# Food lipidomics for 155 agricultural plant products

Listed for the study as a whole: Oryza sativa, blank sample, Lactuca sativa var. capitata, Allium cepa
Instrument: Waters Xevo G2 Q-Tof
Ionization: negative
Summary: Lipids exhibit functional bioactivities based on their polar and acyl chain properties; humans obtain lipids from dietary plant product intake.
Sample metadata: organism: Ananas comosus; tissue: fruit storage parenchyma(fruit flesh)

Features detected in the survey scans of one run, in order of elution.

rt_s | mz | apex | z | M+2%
481 | 107.023 | 1.9e2 | - | -
481 | 156.979 | 1.9e2 | - | -
482 | 973.809 | 2.5e2 | - | -
482 | 130.041 | 2.2e2 | - | -
482 | 120.056 | 2.0e2 | - | -
482 | 693.440 | 2.6e2 | - | -
482 | 257.818 | 1.9e2 | - | -
482 | 195.817 | 6.7e2 | - | -
482 | 1265.967 | 2.7e2 | - | -
482 | 119.026 | 2.6e2 | - | -
483 | 121.041 | 1.8e2 | - | -
483 | 299.202 | 6.6e2 | - | -
483 | 134.891 | 4.6e2 | - | -
483 | 697.490 | 3.5e2 | - | -
483 | 698.483 | 2.6e2 | - | -
483 | 672.461 | 2.1e2 | - | -
483 | 674.477 | 2.2e2 | - | -
483 | 219.845 | 5.4e2 | - | -
483 | 322.718 | 4.6e2 | - | -
483 | 182.838 | 2.7e2 | - | -
483 | 257.824 | 2.6e2 | - | -
484 | 144.879 | 2.5e2 | - | -
484 | 123.057 | 6.3e2 | - | -
484 | 187.940 | 1.9e2 | - | -
484 | 1291.978 | 2.8e2 | - | -
484 | 697.472 | 2.6e2 | - | -
484 | 280.917 | 2.2e2 | - | -
484 | 700.514 | 1.9e2 | - | -
485 | 197.805 | 6.9e2 | - | -
485 | 324.715 | 3.5e2 | - | -
485 | 286.754 | 3.0e2 | - | -
485 | 160.841 | 3.3e2 | - | -
485 | 219.849 | 3.3e2 | - | -
485 | 674.478 | 3.1e2 | - | -
486 | 322.712 | 4.9e2 | - | -
486 | 123.056 | 5.8e2 | - | -
486 | 159.977 | 3.4e2 | - | -
486 | 107.024 | 1.9e2 | - | -
487 | 322.717 | 4.6e2 | - | -
487 | 758.455 | 4.5e2 | - | -
487 | 672.471 | 3.1e2 | - | -
487 | 144.881 | 4.2e2 | - | -
487 | 134.033 | 3.0e2 | - | -
488 | 106.037 | 6.6e2 | - | -
488 | 485.288 | 2.6e2 | - | -
488 | 697.478 | 3.5e2 | - | -
488 | 219.845 | 4.7e2 | - | -
489 | 671.471 | 7.0e2 | - | -
490 | 320.719 | 6.0e2 | - | -
490 | 134.036 | 2.5e2 | - | -
490 | 254.869 | 1.9e2 | - | -
490 | 121.042 | 3.9e2 | - | -
490 | 1119.896 | 3.9e2 | - | -
490 | 324.713 | 4.5e2 | - | -
490 | 146.969 | 2.5e2 | - | -
490 | 101.931 | 2.4e2 | - | -
490 | 148.055 | 1.9e2 | - | -
491 | 160.889 | 2.4e2 | - | -
491 | 107.025 | 3.5e2 | - | -
491 | 697.474 | 3.1e2 | - | -
491 | 201.956 | 5.0e2 | - | -
491 | 142.883 | 4.5e2 | - | -
491 | 221.849 | 2.4e2 | - | -
491 | 133.011 | 5.2e2 | - | -
491 | 700.502 | 2.4e2 | - | -
492 | 219.848 | 3.1e2 | - | -
492 | 670.448 | 2.1e2 | - | -
492 | 299.197 | 6.8e2 | - | -
493 | 672.470 | 2.5e2 | - | -
493 | 257.821 | 2.4e2 | - | -
493 | 106.042 | 2.2e2 | - | -
493 | 191.019 | 2.1e2 | - | -
493 | 318.719 | 2.2e2 | - | -
493 | 142.879 | 6.4e2 | - | -
493 | 320.719 | 3.9e2 | - | -
493 | 700.491 | 3.0e2 | - | -
494 | 159.979 | 2.2e2 | - | -
494 | 121.037 | 2.2e2 | - | -
494 | 181.939 | 1.9e2 | - | -
494 | 187.941 | 3.7e2 | - | -
494 | 124.053 | 2.1e2 | - | -
494 | 669.455 | 5.7e2 | - | -
495 | 674.493 | 3.3e2 | - | -
495 | 144.878 | 2.9e2 | - | -
495 | 200.859 | 2.0e2 | - | -
496 | 699.501 | 5.8e2 | 1 | -
496 | 148.053 | 2.4e2 | - | -
496 | 695.464 | 4.7e2 | - | -
496 | 199.806 | 3.9e2 | - | -
496 | 159.977 | 3.6e2 | - | -
496 | 101.935 | 2.5e2 | - | -
496 | 670.461 | 4.0e2 | - | -
496 | 320.716 | 3.9e2 | - | -
497 | 322.719 | 5.2e2 | - | -
497 | 430.623 | 3.3e2 | - | -
497 | 136.051 | 3.0e2 | - | -
497 | 146.880 | 2.2e2 | - | -
497 | 142.884 | 4.2e2 | - | -
497 | 299.200 | 6.5e2 | 1 | -
498 | 735.468 | 2.0e2 | - | -
